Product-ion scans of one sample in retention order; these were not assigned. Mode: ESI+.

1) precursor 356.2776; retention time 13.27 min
227.127: 1000
234.106: 21
300.236: 43
311.315: 38
320.331: 42
338.384: 215
339.291: 665

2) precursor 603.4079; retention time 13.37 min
119.049: 30
121.064: 480
121.100: 23
131.070: 50
133.086: 985
135.080: 31
147.080: 275
149.096: 109
163.112: 51
165.091: 421
167.106: 30
175.096: 29
177.112: 179
191.106: 54
193.121: 36
209.117: 96
211.132: 26
231.173: 22
233.189: 919
247.206: 20
259.205: 74
275.236: 43
277.215: 1000
321.241: 28

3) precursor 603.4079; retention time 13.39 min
133.018: 154
175.151: 70
177.116: 198
211.146: 58
221.073: 104
233.149: 65
235.173: 77
255.163: 63
265.128: 118
277.192: 491
279.162: 125
299.144: 112
303.206: 108
309.168: 128
321.202: 530
353.146: 66
367.266: 60
403.252: 60
409.201: 65
447.311: 55
471.393: 59
491.232: 1000
497.475: 63
515.358: 447
558.409: 85
559.399: 312
585.395: 138
594.333: 76

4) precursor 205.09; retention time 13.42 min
107.037: 45
111.119: 43
119.131: 29
121.149: 220
135.061: 935
145.116: 62
147.103: 149
149.128: 1000
161.159: 90
163.202: 535
164.170: 29
177.230: 461
187.195: 463

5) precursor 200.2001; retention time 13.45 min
98.045: 151
100.041: 107
103.072: 38
121.102: 87
123.103: 91
139.157: 39
140.120: 220
154.192: 51
158.040: 105
159.081: 179
164.104: 104
165.193: 127
172.218: 85
176.981: 104
182.187: 421
183.198: 1000
185.178: 49

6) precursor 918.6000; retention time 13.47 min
227.195: 252
675.422: 31
857.552: 25
901.012: 122
901.682: 1000

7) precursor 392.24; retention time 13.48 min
306.181: 237
307.184: 679
308.186: 950
309.171: 28
364.249: 28
374.241: 53
392.244: 1000

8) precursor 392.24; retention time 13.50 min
223.126: 26
224.126: 38
289.186: 46
290.191: 115
306.270: 230
307.257: 786
308.201: 866
309.154: 104
363.316: 32
364.248: 45
374.295: 1000

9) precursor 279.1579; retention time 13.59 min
148.995: 285
205.048: 1000
221.240: 26
223.112: 48
233.214: 27
261.213: 175

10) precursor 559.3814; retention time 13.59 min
93.069: 24
121.064: 518
131.070: 50
133.086: 1000
135.080: 22
147.080: 252
149.096: 71
163.112: 48
165.091: 465
167.106: 35
177.112: 189
191.106: 56
193.121: 28
209.117: 144
233.189: 837
259.205: 63
275.237: 33
277.215: 976
321.242: 34
359.205: 66
471.332: 23

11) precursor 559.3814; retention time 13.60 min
133.065: 122
165.089: 38
175.077: 45
177.085: 152
221.088: 60
233.198: 29
235.097: 96
253.150: 32
255.124: 108
259.284: 29
265.198: 69
277.213: 592
279.157: 53
303.242: 69
309.127: 56
321.216: 240
323.157: 74
359.199: 73
365.263: 81
403.212: 44
427.297: 36
447.249: 1000
453.258: 50
471.342: 302
514.290: 148
515.367: 171
541.325: 92
550.653: 34

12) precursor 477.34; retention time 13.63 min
95.085: 20
102.127: 1000
109.101: 40
123.080: 23
123.117: 23
125.095: 25
137.097: 21
238.025: 20
300.276: 75
390.240: 41
432.321: 60
441.348: 21
459.325: 22

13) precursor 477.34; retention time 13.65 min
102.124: 23
377.657: 28
378.353: 24
390.234: 1000
419.289: 41
432.355: 27
459.363: 169
460.374: 50

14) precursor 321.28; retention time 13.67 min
109.148: 61
123.140: 76
139.138: 49
149.151: 80
151.194: 67
177.147: 37
179.129: 46
181.214: 51
183.175: 41
193.192: 41
195.238: 58
209.121: 209
219.190: 65
221.185: 40
223.177: 51
233.155: 146
235.250: 60
237.206: 58
261.221: 79
263.252: 78
265.159: 132
275.290: 74
279.205: 37
285.292: 132
291.223: 41
293.354: 40
303.263: 1000
304.282: 60

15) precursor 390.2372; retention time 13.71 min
223.104: 39
306.179: 1000
307.147: 169
362.239: 51

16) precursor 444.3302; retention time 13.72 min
121.064: 326
133.086: 573
147.080: 61
165.091: 512
177.112: 102
209.117: 256
227.127: 79
233.189: 183
271.154: 61
277.216: 291
315.179: 1000
321.242: 33
427.305: 103

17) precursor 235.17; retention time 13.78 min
55.051: 23
69.065: 92
95.054: 49
97.110: 240
111.111: 115
113.068: 73
123.140: 111
135.121: 86
137.151: 202
139.109: 23
147.163: 65
151.095: 587
153.143: 22
161.150: 122
165.166: 730
167.157: 32
175.129: 121
179.090: 483
189.185: 142
191.120: 42
193.106: 209
199.248: 35
207.164: 171
217.175: 1000

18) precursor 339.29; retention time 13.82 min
109.124: 24
123.079: 32
149.092: 32
151.107: 98
165.188: 21
183.212: 20
193.159: 25
197.237: 25
217.091: 201
269.136: 37
275.286: 47
283.132: 282
285.240: 41
293.331: 54
303.243: 115
321.251: 1000
322.254: 25

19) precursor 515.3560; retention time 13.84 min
133.080: 85
165.089: 20
177.118: 78
209.124: 48
211.155: 30
221.137: 33
233.229: 24
265.174: 20
277.237: 174
279.237: 49
297.267: 27
303.277: 33
309.196: 20
315.215: 55
321.269: 316
359.271: 31
403.283: 1000
409.334: 31
427.314: 131
470.315: 84
471.373: 56
497.306: 42

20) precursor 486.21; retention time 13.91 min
115.975: 39
133.063: 20
177.123: 23
292.183: 31
315.120: 84
347.321: 29
357.294: 27
359.234: 43
360.291: 108
374.353: 63
383.347: 35
399.305: 57
405.415: 24
423.339: 55
426.372: 24
428.254: 20
439.364: 20
441.267: 387
442.062: 33
451.364: 32
467.446: 27
468.510: 212
469.230: 1000
477.540: 64

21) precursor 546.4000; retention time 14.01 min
235.121: 22
277.218: 20
417.173: 107
474.955: 49
528.521: 47
529.410: 1000
538.013: 368

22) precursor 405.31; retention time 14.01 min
155.117: 32
169.133: 165
170.141: 834
291.193: 77
303.181: 873
321.191: 64
375.250: 479
405.307: 1000

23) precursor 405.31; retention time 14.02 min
169.195: 96
170.134: 360
303.171: 1000
331.226: 22
375.220: 838
375.824: 26
387.294: 114
388.229: 21

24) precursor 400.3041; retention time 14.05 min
199.067: 39
200.097: 21
299.187: 137
300.186: 266
355.329: 21
383.259: 1000

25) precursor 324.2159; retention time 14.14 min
123.135: 61
124.131: 37
135.127: 32
137.121: 21
149.161: 29
205.187: 27
212.237: 42
240.245: 26
265.295: 49
266.307: 66
267.266: 29
268.175: 80
269.192: 42
278.244: 56
279.165: 1000
280.176: 43
282.286: 34
288.322: 97
289.298: 60
292.302: 27
296.341: 70
305.362: 35
306.332: 639
307.316: 916
307.964: 35

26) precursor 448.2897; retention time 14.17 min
390.222: 1000
393.160: 23
403.207: 31
430.358: 98
431.269: 57
439.903: 25

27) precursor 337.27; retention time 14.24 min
109.078: 44
123.050: 48
125.081: 31
135.151: 27
149.192: 38
151.081: 54
153.135: 26
179.221: 37
189.163: 34
193.225: 32
195.223: 49
205.140: 27
209.147: 96
223.238: 43
235.213: 43
237.195: 27
249.252: 28
251.257: 55
263.216: 57
277.154: 65
279.211: 51
281.129: 177
283.294: 49
291.212: 50
301.233: 263
302.366: 30
319.217: 1000
320.384: 92

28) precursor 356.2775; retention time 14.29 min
227.103: 1000
268.219: 138
288.168: 27
300.298: 35
311.354: 33
320.299: 58
339.265: 696
356.278: 230

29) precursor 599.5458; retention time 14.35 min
140.081: 28
348.325: 27
460.409: 364
461.456: 61
486.520: 77
487.424: 650
488.501: 105
581.434: 41
582.359: 59
599.539: 1000

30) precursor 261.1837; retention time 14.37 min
107.134: 23
135.059: 87
137.131: 27
139.171: 47
149.144: 141
159.074: 14
163.062: 117
173.174: 36
175.188: 33
177.172: 324
187.163: 62
189.190: 23
191.104: 420
201.141: 77
203.167: 133
205.223: 161
217.260: 91
219.194: 60
225.244: 21
233.226: 76
243.175: 714
244.250: 32
261.186: 1000

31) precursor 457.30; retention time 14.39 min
197.172: 21
251.154: 22
253.147: 23
255.107: 23
297.157: 27
313.146: 45
325.359: 27
335.193: 29
355.244: 50
369.367: 27
383.358: 34
397.349: 40
399.244: 1000
401.191: 86
411.335: 44
412.331: 60
421.396: 33
422.304: 21
425.300: 22
427.483: 20
439.277: 321
440.381: 151
449.005: 20

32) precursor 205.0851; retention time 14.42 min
123.156: 20
135.099: 337
147.154: 96
149.081: 1000
159.038: 23
163.194: 107
169.098: 28
177.151: 144
187.150: 126
188.077: 47

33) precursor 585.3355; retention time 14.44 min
159.021: 28
216.090: 487
298.155: 68
324.225: 22
331.184: 37
371.195: 1000
371.888: 25
397.156: 25
416.204: 27
453.244: 50
538.317: 81
568.323: 22
585.334: 184

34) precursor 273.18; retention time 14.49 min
135.113: 41
149.107: 61
175.220: 21
177.223: 44
189.173: 76
203.096: 43
215.189: 31
217.073: 148
229.137: 24
231.220: 29
245.240: 55
255.168: 1000
255.889: 36

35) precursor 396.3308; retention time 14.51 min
207.086: 59
297.257: 22
322.282: 20
336.343: 39
340.124: 36
350.358: 43
351.301: 36
360.412: 29
361.198: 23
368.338: 22
378.318: 337
379.289: 1000
379.896: 51
396.332: 268

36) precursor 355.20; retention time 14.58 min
99.091: 26
109.101: 21
123.116: 22
138.127: 24
140.143: 73
149.059: 27
175.015: 143
195.137: 24
231.077: 1000
285.009: 42
287.140: 391
299.141: 27
319.264: 35

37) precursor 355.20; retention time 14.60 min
140.132: 21
197.119: 49
231.033: 175
267.163: 35
281.186: 73
287.116: 1000
295.300: 33
297.223: 25
299.077: 417
309.362: 30
319.268: 52
337.274: 197
338.193: 34

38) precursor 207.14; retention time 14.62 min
57.008: 130
95.122: 99
109.129: 334
123.123: 421
133.157: 90
137.090: 394
147.139: 61
149.157: 193
151.111: 494
161.169: 92
163.142: 450
165.140: 261
179.195: 99
189.241: 1000

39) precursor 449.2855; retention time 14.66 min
123.100: 58
171.100: 50
204.195: 69
207.126: 44
219.160: 51
233.180: 85
278.323: 67
307.275: 61
338.389: 45
343.206: 40
348.290: 58
350.341: 44
376.238: 58
379.276: 48
387.034: 360
392.349: 472
393.196: 139
394.157: 181
404.374: 67
405.296: 499
406.368: 65
407.388: 81
414.284: 73
415.279: 75
418.284: 46
422.451: 71
432.392: 1000
433.336: 643

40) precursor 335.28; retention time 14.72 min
89.119: 327
107.074: 24
133.069: 279
151.111: 60
177.109: 268
185.179: 44
195.158: 1000
229.244: 331
247.257: 26
273.255: 101
279.312: 29
291.339: 56
299.275: 34
317.277: 229

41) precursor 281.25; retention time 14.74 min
109.116: 61
111.130: 38
113.149: 31
123.081: 62
125.116: 36
137.121: 38
139.182: 34
145.078: 29
149.163: 38
151.097: 57
163.179: 40
165.126: 45
167.206: 34
179.169: 42
183.168: 32
197.168: 59
205.205: 66
206.148: 50
207.091: 134
211.250: 53
223.195: 182
225.175: 98
235.216: 115
239.267: 43
245.252: 269
253.165: 38
263.242: 1000
264.264: 37

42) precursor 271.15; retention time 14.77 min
89.067: 391
121.043: 89
133.045: 302
147.144: 33
165.095: 1000
177.099: 376
183.061: 168
191.131: 21
209.078: 546
215.190: 35
225.124: 21
227.107: 106
253.199: 186

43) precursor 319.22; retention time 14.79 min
135.061: 52
137.067: 145
149.079: 154
151.148: 64
161.130: 35
163.191: 40
165.169: 51
175.217: 29
177.197: 46
179.105: 127
191.117: 51
193.170: 44
197.118: 623
207.090: 156
217.100: 101
219.136: 37
221.192: 29
233.251: 30
235.236: 36
245.308: 45
249.247: 37
261.167: 72
263.076: 866
273.187: 89
277.314: 33
283.201: 49
301.215: 1000
302.252: 38

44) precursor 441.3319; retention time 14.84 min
133.099: 34
216.057: 31
291.311: 53
309.353: 36
315.155: 1000
325.348: 22
334.704: 163
335.312: 39
339.287: 34
367.304: 25
378.372: 20
381.293: 55
385.299: 39
391.710: 37
395.208: 41
396.385: 46
405.409: 24
423.299: 224
424.376: 63
432.923: 86

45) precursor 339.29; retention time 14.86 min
149.076: 31
151.125: 81
165.122: 20
197.126: 28
217.121: 196
275.291: 57
283.122: 259
285.199: 42
293.229: 61
303.257: 120
321.279: 1000
322.372: 23

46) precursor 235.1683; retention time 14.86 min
95.085: 26
97.101: 29
109.101: 12
113.059: 12
123.044: 28
123.080: 11
123.117: 14
133.101: 11
135.080: 31
137.059: 43
137.132: 13
147.080: 37
149.096: 15
151.075: 162
161.096: 51
165.091: 214
175.111: 33
177.127: 14
179.106: 83
179.143: 14
189.127: 16
189.164: 17
193.122: 38
207.174: 30
217.122: 11
217.158: 77
217.196: 11
235.169: 1000

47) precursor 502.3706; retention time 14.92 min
361.303: 216
373.188: 198
484.499: 114
485.378: 1000
493.959: 21

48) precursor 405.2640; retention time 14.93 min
135.066: 11
169.133: 19
170.141: 70
219.124: 15
251.197: 14
291.194: 94
303.181: 475
321.191: 46
349.095: 10
375.251: 288
405.260: 1000

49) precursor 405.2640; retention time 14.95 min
170.158: 46
303.205: 1000
331.139: 23
349.222: 38
375.234: 844
387.311: 88

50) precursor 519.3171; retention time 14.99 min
379.291: 22
383.251: 52
390.363: 36
391.349: 25
419.195: 263
453.405: 51
456.349: 34
459.526: 21
461.380: 51
474.316: 32
483.334: 1000
484.472: 45
501.356: 102
502.302: 40

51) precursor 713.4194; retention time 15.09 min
159.135: 58
166.167: 21
216.111: 1000
217.192: 22
242.163: 26
298.183: 521
299.208: 21
416.240: 129
459.345: 25
499.331: 875
500.448: 50
525.446: 21
538.359: 74
581.437: 538
582.439: 45
613.355: 35
695.580: 33

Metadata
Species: Homo sapiens
MS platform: LTQ Orbitrap Velos
This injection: time: 48 h; treatment: mock infection; material: primary human microvascular endothelial cells; method: lipidomics, positive mode, HSS T3 column, LTQ Orbitrap Velos; extract: MPLEx chloroform phase (lipids)
Dataset: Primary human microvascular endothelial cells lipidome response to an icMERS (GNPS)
